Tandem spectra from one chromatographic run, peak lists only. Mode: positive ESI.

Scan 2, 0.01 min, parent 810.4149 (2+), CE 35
• (665.842 21)
• (666.343 16)
• (666.846 6)
• (679.840 68)
• (680.341 50)
• (680.842 16)
• (722.384 17)
• (722.885 12)
• (723.388 5)
• (727.872 5)
• (736.382 100)
• (736.882 71)
• (737.384 25)
• (787.905 16)
• (788.406 12)
• (788.908 5)
• (792.897 5)
• (793.393 7)
• (793.893 4)
• (994.486 6)
• (1065.523 13)
• (1066.524 7)
• (1164.591 30)
• (1165.595 18)
• (1166.598 5)
• (1221.613 13)
• (1222.618 9)

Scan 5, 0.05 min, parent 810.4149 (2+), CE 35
• (308.172 4)
• (665.842 24)
• (666.344 20)
• (666.846 7)
• (679.840 73)
• (680.342 56)
• (680.842 20)
• (681.345 5)
• (722.385 18)
• (722.886 15)
• (723.388 6)
• (727.875 5)
• (736.382 100)
• (736.883 71)
• (737.385 24)
• (737.888 4)
• (787.905 16)
• (788.407 12)
• (788.908 4)
• (792.897 4)
• (793.393 7)
• (793.894 4)
• (994.487 7)
• (1065.523 14)
• (1066.526 9)
• (1164.591 36)
• (1165.596 23)
• (1166.598 8)
• (1221.613 17)
• (1222.617 13)
• (1223.616 5)

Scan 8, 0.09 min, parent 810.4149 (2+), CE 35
• (308.172 5)
• (456.240 4)
• (665.843 44)
• (666.344 34)
• (666.846 13)
• (671.330 5)
• (679.840 100)
• (680.342 81)
• (680.842 31)
• (681.345 11)
• (722.385 25)
• (722.887 20)
• (723.388 9)
• (727.377 6)
• (727.875 8)
• (728.374 5)
• (736.383 85)
• (736.883 70)
• (737.385 33)
• (737.887 10)
• (787.906 8)
• (788.407 7)
• (994.487 13)
• (995.489 7)
• (1065.524 26)
• (1066.527 15)
• (1067.530 5)
• (1136.600 5)
• (1164.592 62)
• (1165.596 40)
• (1166.600 14)
• (1221.614 39)
• (1222.618 26)
• (1223.619 9)
• (1358.672 5)

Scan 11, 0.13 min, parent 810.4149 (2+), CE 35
• (308.172 5)
• (456.239 4)
• (665.843 41)
• (666.344 29)
• (666.846 11)
• (679.840 96)
• (680.342 76)
• (680.842 31)
• (681.345 8)
• (722.385 25)
• (722.887 19)
• (723.388 8)
• (727.377 5)
• (727.874 8)
• (728.375 5)
• (736.383 100)
• (736.883 82)
• (737.385 38)
• (737.887 11)
• (787.905 13)
• (788.407 10)
• (788.907 5)
• (792.897 5)
• (793.395 6)
• (994.487 11)
• (995.489 6)
• (1065.524 23)
• (1066.526 14)
• (1067.531 4)
• (1136.598 4)
• (1164.592 54)
• (1165.596 35)
• (1166.600 12)
• (1221.614 32)
• (1222.618 21)
• (1223.618 8)

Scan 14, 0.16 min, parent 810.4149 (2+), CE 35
• (665.842 22)
• (666.344 17)
• (666.846 6)
• (679.840 70)
• (680.342 52)
• (680.842 18)
• (722.384 17)
• (722.886 15)
• (723.388 6)
• (727.874 5)
• (736.382 100)
• (736.883 72)
• (737.385 24)
• (787.905 15)
• (788.406 10)
• (788.907 4)
• (792.897 4)
• (793.393 7)
• (793.894 4)
• (994.488 7)
• (1065.522 14)
• (1066.526 8)
• (1164.591 33)
• (1165.595 21)
• (1166.599 6)
• (1221.613 15)
• (1222.617 11)

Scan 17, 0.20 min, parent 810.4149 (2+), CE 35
• (308.172 4)
• (665.842 21)
• (666.344 18)
• (666.845 6)
• (679.840 67)
• (680.342 50)
• (680.842 19)
• (722.384 17)
• (722.886 14)
• (723.386 5)
• (727.874 5)
• (736.382 100)
• (736.883 69)
• (737.385 27)
• (787.905 16)
• (788.406 11)
• (788.907 5)
• (792.898 4)
• (793.394 7)
• (793.894 5)
• (994.486 7)
• (1065.523 14)
• (1066.526 8)
• (1164.591 32)
• (1165.595 20)
• (1166.598 6)
• (1221.612 14)
• (1222.618 10)

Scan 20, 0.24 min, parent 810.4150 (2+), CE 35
• (308.172 4)
• (665.842 29)
• (666.344 23)
• (666.846 9)
• (679.840 78)
• (680.342 59)
• (680.842 23)
• (681.345 6)
• (722.384 19)
• (722.886 15)
• (723.388 6)
• (727.377 4)
• (727.875 6)
• (736.382 100)
• (736.883 73)
• (737.385 28)
• (737.887 6)
• (787.905 15)
• (788.406 11)
• (788.907 5)
• (792.898 4)
• (793.394 6)
• (994.487 9)
• (995.489 4)
• (1065.523 17)
• (1066.526 9)
• (1164.592 38)
• (1165.596 24)
• (1166.599 9)
• (1221.613 20)
• (1222.618 14)
• (1223.617 6)

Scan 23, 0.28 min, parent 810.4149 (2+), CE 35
• (665.843 22)
• (666.343 17)
• (666.845 7)
• (679.840 70)
• (680.341 52)
• (680.842 18)
• (722.384 17)
• (722.886 13)
• (723.387 5)
• (727.873 5)
• (736.382 100)
• (736.883 70)
• (737.385 26)
• (787.905 15)
• (788.406 12)
• (788.907 5)
• (792.896 5)
• (793.394 7)
• (793.895 5)
• (994.487 7)
• (1065.522 14)
• (1066.525 7)
• (1164.591 33)
• (1165.596 20)
• (1166.598 6)
• (1221.613 14)
• (1222.617 10)

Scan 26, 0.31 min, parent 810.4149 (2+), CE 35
• (308.172 5)
• (456.239 4)
• (665.843 44)
• (666.344 33)
• (666.846 14)
• (671.329 5)
• (679.841 100)
• (680.342 78)
• (680.842 31)
• (681.345 10)
• (722.385 24)
• (722.887 20)
• (723.389 9)
• (727.377 5)
• (727.875 8)
• (728.374 5)
• (736.383 83)
• (736.883 68)
• (737.385 33)
• (737.887 10)
• (787.906 8)
• (788.407 7)
• (994.488 12)
• (995.490 7)
• (1065.524 25)
• (1066.527 15)
• (1067.531 5)
• (1136.599 5)
• (1164.592 62)
• (1165.596 39)
• (1166.600 13)
• (1221.614 39)
• (1222.619 26)
• (1223.620 9)
• (1358.675 5)

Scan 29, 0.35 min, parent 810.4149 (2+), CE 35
• (308.172 5)
• (456.239 4)
• (665.843 39)
• (666.344 29)
• (666.846 11)
• (679.840 95)
• (680.342 75)
• (680.842 30)
• (681.344 8)
• (722.385 23)
• (722.887 19)
• (723.388 9)
• (727.378 5)
• (727.875 7)
• (728.373 5)
• (736.382 100)
• (736.883 84)
• (737.385 38)
• (737.886 12)
• (787.905 12)
• (788.407 10)
• (788.909 6)
• (792.898 4)
• (793.394 6)
• (994.487 11)
• (995.489 6)
• (1065.523 23)
• (1066.526 13)
• (1067.530 4)
• (1164.592 53)
• (1165.596 33)
• (1166.600 12)
• (1221.614 32)
• (1222.618 21)
• (1223.618 8)
• (1358.674 4)

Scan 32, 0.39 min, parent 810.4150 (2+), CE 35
• (308.172 4)
• (665.842 22)
• (666.343 17)
• (666.845 6)
• (679.840 67)
• (680.341 51)
• (680.842 16)
• (722.384 15)
• (722.886 13)
• (723.387 5)
• (727.874 5)
• (736.382 100)
• (736.883 69)
• (737.384 25)
• (787.905 15)
• (788.406 11)
• (788.907 4)
• (792.897 4)
• (793.393 7)
• (793.893 5)
• (994.486 6)
• (1065.523 14)
• (1066.525 7)
• (1164.592 32)
• (1165.596 19)
• (1166.599 5)
• (1221.612 14)
• (1222.618 9)

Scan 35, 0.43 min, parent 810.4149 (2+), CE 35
• (308.172 4)
• (665.842 30)
• (666.344 24)
• (666.846 9)
• (679.840 83)
• (680.342 63)
• (680.842 24)
• (681.344 7)
• (722.385 21)
• (722.886 15)
• (723.388 6)
• (727.377 4)
• (727.874 6)
• (736.382 100)
• (736.883 77)
• (737.385 31)
• (737.887 7)
• (787.905 15)
• (788.407 12)
• (788.908 5)
• (792.897 5)
• (793.394 7)
• (793.895 5)
• (994.487 9)
• (995.490 5)
• (1065.523 18)
• (1066.525 10)
• (1164.591 41)
• (1165.596 28)
• (1166.599 9)
• (1221.613 22)
• (1222.618 16)
• (1223.617 6)

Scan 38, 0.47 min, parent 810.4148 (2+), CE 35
• (665.843 22)
• (666.344 17)
• (666.846 6)
• (679.840 72)
• (680.342 55)
• (680.843 20)
• (722.385 17)
• (722.887 13)
• (723.388 5)
• (727.378 4)
• (727.876 6)
• (736.383 100)
• (736.883 70)
• (737.385 25)
• (787.905 15)
• (788.407 10)
• (788.908 4)
• (792.898 4)
• (793.395 7)
• (793.893 4)
• (994.487 7)
• (1065.524 13)
• (1066.526 8)
• (1164.592 33)
• (1165.597 21)
• (1166.600 6)
• (1221.614 14)
• (1222.618 11)

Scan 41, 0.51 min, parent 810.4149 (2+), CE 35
• (665.842 20)
• (666.344 15)
• (666.845 6)
• (679.840 69)
• (680.342 50)
• (680.842 18)
• (722.384 18)
• (722.886 13)
• (723.388 6)
• (727.873 5)
• (736.382 100)
• (736.882 67)
• (737.385 24)
• (787.905 16)
• (788.406 11)
• (792.896 4)
• (793.393 7)
• (793.894 5)
• (994.487 7)
• (1065.523 13)
• (1066.525 7)
• (1164.591 31)
• (1165.595 20)
• (1166.600 5)
• (1221.612 15)
• (1222.618 9)

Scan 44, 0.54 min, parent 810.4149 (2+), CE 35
• (665.842 25)
• (666.343 20)
• (666.845 8)
• (679.840 74)
• (680.341 57)
• (680.842 20)
• (681.345 4)
• (722.384 17)
• (722.886 14)
• (723.388 6)
• (727.873 5)
• (736.382 100)
• (736.882 68)
• (737.384 25)
• (737.887 5)
• (787.905 16)
• (788.406 11)
• (788.907 5)
• (792.897 5)
• (793.393 7)
• (793.893 5)
• (994.486 7)
• (1065.522 16)
• (1066.524 9)
• (1164.591 35)
• (1165.595 23)
• (1166.598 8)
• (1221.612 17)
• (1222.617 13)
• (1223.616 5)

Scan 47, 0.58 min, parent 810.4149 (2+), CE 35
• (308.172 5)
• (456.239 4)
• (665.842 40)
• (666.344 29)
• (666.846 11)
• (671.329 4)
• (679.840 97)
• (680.342 77)
• (680.842 30)
• (681.344 9)
• (722.385 24)
• (722.886 21)
• (723.388 8)
• (727.377 5)
• (727.875 7)
• (728.373 5)
• (736.382 100)
• (736.883 82)
• (737.384 38)
• (737.886 12)
• (787.905 12)
• (788.407 11)
• (788.908 6)
• (793.394 6)
• (994.487 12)
• (995.489 6)
• (1065.523 22)
• (1066.525 13)
• (1067.530 4)
• (1136.597 5)
• (1164.591 54)
• (1165.595 34)
• (1166.599 12)
• (1221.613 32)
• (1222.618 22)
• (1223.618 8)

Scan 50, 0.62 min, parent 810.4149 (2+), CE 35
• (308.172 5)
• (665.842 32)
• (666.343 25)
• (666.845 10)
• (679.840 84)
• (680.341 64)
• (680.842 23)
• (681.345 6)
• (722.384 21)
• (722.886 17)
• (723.388 6)
• (727.377 5)
• (727.874 6)
• (736.382 100)
• (736.883 78)
• (737.384 33)
• (737.886 8)
• (787.905 15)
• (788.407 11)
• (788.908 5)
• (792.896 5)
• (793.394 7)
• (793.894 5)
• (994.487 10)
• (995.490 5)
• (1065.523 18)
• (1066.525 11)
• (1164.591 43)
• (1165.596 28)
• (1166.599 10)
• (1221.613 25)
• (1222.618 16)
• (1223.617 6)

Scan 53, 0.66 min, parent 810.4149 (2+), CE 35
• (308.172 5)
• (665.842 42)
• (666.344 30)
• (666.846 11)
• (679.840 94)
• (680.342 77)
• (680.842 31)
• (681.345 9)
• (722.385 24)
• (722.886 20)
• (723.388 9)
• (727.377 5)
• (727.874 8)
• (728.374 6)
• (736.382 100)
• (736.883 84)
• (737.385 37)
• (737.886 11)
• (787.905 12)
• (788.407 10)
• (788.908 5)
• (792.898 4)
• (793.395 6)
• (994.487 11)
• (995.489 6)
• (1065.523 23)
• (1066.526 13)
• (1067.530 4)
• (1136.599 5)
• (1164.591 54)
• (1165.596 34)
• (1166.599 12)
• (1221.614 33)
• (1222.618 21)
• (1223.619 8)

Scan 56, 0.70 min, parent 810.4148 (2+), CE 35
• (308.172 5)
• (456.240 4)
• (665.843 41)
• (666.344 29)
• (666.846 12)
• (679.840 96)
• (680.342 77)
• (680.842 30)
• (681.345 9)
• (722.385 23)
• (722.887 19)
• (723.388 9)
• (727.377 5)
• (727.875 8)
• (728.374 5)
• (736.383 100)
• (736.883 83)
• (737.385 40)
• (737.887 11)
• (787.906 13)
• (788.407 11)
• (788.908 5)
• (792.896 5)
• (793.394 6)
• (994.487 12)
• (995.489 6)
• (1065.524 23)
• (1066.526 13)
• (1067.529 4)
• (1136.597 4)
• (1164.592 55)
• (1165.596 35)
• (1166.600 12)
• (1221.614 33)
• (1222.618 21)
• (1223.621 7)

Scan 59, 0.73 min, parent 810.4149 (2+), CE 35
• (308.172 5)
• (665.842 39)
• (666.344 27)
• (666.846 11)
• (679.840 95)
• (680.342 74)
• (680.842 28)
• (681.345 9)
• (722.385 23)
• (722.887 19)
• (723.388 8)
• (727.378 5)
• (727.874 8)
• (728.374 5)
• (736.382 100)
• (736.883 81)
• (737.385 36)
• (737.886 11)
• (787.905 13)
• (788.407 10)
• (788.908 6)
• (792.897 4)
• (793.395 6)
• (994.487 11)
• (995.489 6)
• (1065.524 21)
• (1066.526 13)
• (1067.528 4)
• (1136.598 4)
• (1164.592 51)
• (1165.596 33)
• (1166.599 12)
• (1221.614 30)
• (1222.618 20)
• (1223.619 7)

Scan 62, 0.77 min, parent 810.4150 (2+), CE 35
• (665.842 22)
• (666.344 17)
• (666.846 6)
• (679.840 68)
• (680.341 53)
• (680.842 19)
• (722.384 17)
• (722.886 13)
• (723.388 5)
• (727.875 5)
• (736.382 100)
• (736.883 70)
• (737.385 25)
• (787.905 15)
• (788.406 10)
• (788.908 5)
• (793.393 7)
• (793.895 5)
• (994.487 7)
• (1065.523 14)
• (1066.526 8)
• (1164.591 32)
• (1165.595 21)
• (1166.599 6)
• (1221.613 15)
• (1222.617 10)

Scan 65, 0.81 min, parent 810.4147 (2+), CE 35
• (308.172 4)
• (665.842 22)
• (666.344 19)
• (666.846 8)
• (679.840 70)
• (680.342 54)
• (680.842 19)
• (722.385 18)
• (722.886 13)
• (723.388 6)
• (727.874 5)
• (736.382 100)
• (736.883 69)
• (737.385 24)
• (737.886 4)
• (787.905 15)
• (788.406 11)
• (792.897 4)
• (793.393 8)
• (994.487 7)
• (1065.523 14)
• (1066.527 8)
• (1164.592 33)
• (1165.596 21)
• (1166.600 7)
• (1221.613 16)
• (1222.618 11)
• (1223.621 5)

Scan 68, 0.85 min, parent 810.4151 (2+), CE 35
• (665.842 23)
• (666.344 19)
• (666.846 7)
• (679.840 70)
• (680.342 53)
• (680.842 20)
• (722.384 17)
• (722.886 14)
• (723.387 5)
• (727.874 5)
• (736.382 100)
• (736.883 68)
• (737.385 24)
• (787.905 15)
• (788.406 11)
• (788.908 4)
• (792.896 4)
• (793.393 7)
• (994.485 7)
• (1065.523 13)
• (1066.525 8)
• (1164.591 33)
• (1165.595 21)
• (1166.599 7)
• (1221.613 15)
• (1222.617 12)
• (1223.617 4)

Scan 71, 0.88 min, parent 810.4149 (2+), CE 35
• (308.172 4)
• (665.842 26)
• (666.344 20)
• (666.846 8)
• (679.840 71)
• (680.342 58)
• (680.842 22)
• (681.345 5)
• (722.384 18)
• (722.886 16)
• (723.388 6)
• (727.874 5)
• (736.382 100)
• (736.883 68)
• (737.385 25)
• (737.887 5)
• (787.906 15)
• (788.406 11)
• (788.907 5)
• (792.897 4)
• (793.394 7)
• (793.895 4)
• (994.487 8)
• (995.489 4)
• (1065.524 16)
• (1066.526 9)
• (1164.592 36)
• (1165.596 22)
• (1166.599 8)
• (1221.614 18)
• (1222.618 14)
• (1223.618 5)

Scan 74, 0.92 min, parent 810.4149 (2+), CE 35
• (308.172 4)
• (665.843 30)
• (666.344 24)
• (666.846 9)
• (679.840 83)
• (680.342 62)
• (680.843 22)
• (681.345 6)
• (722.385 20)
• (722.887 17)
• (723.389 7)
• (727.378 4)
• (727.875 6)
• (736.383 100)
• (736.883 77)
• (737.385 31)
• (737.887 8)
• (787.905 14)
• (788.407 11)
• (788.908 5)
• (792.897 4)
• (793.395 7)
• (793.896 4)
• (994.488 9)
• (995.489 5)
• (1065.523 18)
• (1066.527 10)
• (1164.592 41)
• (1165.597 26)
• (1166.600 9)
• (1221.613 22)
• (1222.618 16)
• (1223.619 7)

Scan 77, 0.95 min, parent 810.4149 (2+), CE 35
• (308.172 5)
• (456.239 4)
• (665.843 41)
• (666.344 31)
• (666.846 12)
• (679.840 99)
• (680.342 79)
• (680.842 31)
• (681.345 9)
• (722.385 24)
• (722.887 20)
• (723.388 8)
• (727.377 6)
• (727.875 8)
• (728.373 5)
• (736.383 100)
• (736.883 81)
• (737.385 38)
• (737.886 12)
• (787.905 11)
• (788.407 10)
• (788.909 5)
• (792.897 4)
• (793.395 4)
• (994.487 12)
• (995.489 7)
• (1065.524 24)
• (1066.526 14)
• (1067.529 4)
• (1136.598 4)
• (1164.592 56)
• (1165.596 36)
• (1166.600 12)
• (1221.614 34)
• (1222.618 23)
• (1223.619 8)

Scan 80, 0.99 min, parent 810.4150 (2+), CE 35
• (308.172 4)
• (665.842 24)
• (666.343 19)
• (666.846 8)
• (679.840 71)
• (680.342 55)
• (680.842 20)
• (681.345 4)
• (722.384 18)
• (722.886 14)
• (723.387 6)
• (727.873 6)
• (736.382 100)
• (736.883 70)
• (737.385 25)
• (787.905 15)
• (788.407 11)
• (788.908 4)
• (793.394 7)
• (793.894 4)
• (994.488 7)
• (1065.523 15)
• (1066.525 8)
• (1164.591 34)
• (1165.595 20)
• (1166.599 7)
• (1221.613 16)
• (1222.617 12)
• (1223.617 5)

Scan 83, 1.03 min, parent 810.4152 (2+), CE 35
• (308.172 5)
• (456.239 4)
• (665.842 38)
• (666.344 27)
• (666.846 11)
• (679.840 92)
• (680.342 73)
• (680.842 28)
• (681.344 7)
• (722.384 23)
• (722.887 19)
• (723.389 8)
• (727.378 5)
• (727.874 7)
• (728.374 4)
• (736.382 100)
• (736.883 82)
• (737.385 38)
• (737.886 11)
• (787.905 13)
• (788.407 11)
• (788.908 6)
• (792.896 4)
• (793.395 6)
• (994.487 11)
• (995.490 6)
• (1065.524 22)
• (1066.526 13)
• (1164.592 50)
• (1165.596 32)
• (1166.599 11)
• (1221.614 29)
• (1222.618 20)
• (1223.618 8)

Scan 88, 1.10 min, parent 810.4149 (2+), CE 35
• (308.172 4)
• (665.842 28)
• (666.343 22)
• (666.845 8)
• (679.840 80)
• (680.341 60)
• (680.842 21)
• (681.344 6)
• (722.384 19)
• (722.886 15)
• (723.388 6)
• (727.377 4)
• (727.873 5)
• (736.382 100)
• (736.882 72)
• (737.384 28)
• (737.887 6)
• (787.905 15)
• (788.406 11)
• (788.907 5)
• (792.896 5)
• (793.394 7)
• (793.894 4)
• (994.487 8)
• (995.489 5)
• (1065.523 15)
• (1066.525 9)
• (1164.591 38)
• (1165.595 25)
• (1166.598 9)
• (1221.613 20)
• (1222.617 14)
• (1223.617 6)

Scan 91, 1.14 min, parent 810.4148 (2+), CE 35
• (665.842 26)
• (666.343 20)
• (666.845 8)
• (679.840 76)
• (680.341 55)
• (680.842 21)
• (681.345 5)
• (722.384 18)
• (722.886 15)
• (723.388 6)
• (727.377 5)
• (727.873 5)
• (736.382 100)
• (736.882 69)
• (737.384 26)
• (737.887 6)
• (787.904 15)
• (788.406 11)
• (788.906 5)
• (792.895 4)
• (793.394 7)
• (793.893 4)
• (994.487 8)
• (1065.524 16)
• (1066.526 9)
• (1164.591 36)
• (1165.595 23)
• (1166.599 7)
• (1221.612 18)
• (1222.617 12)
• (1223.617 5)

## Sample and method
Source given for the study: Chlamydomonas reinhardtii
MS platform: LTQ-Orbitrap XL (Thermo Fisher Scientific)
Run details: strain: C-9; organism: Chlamydomonas reinhardtii
Data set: Chlamydomonas reinhardtii metabolite analysis
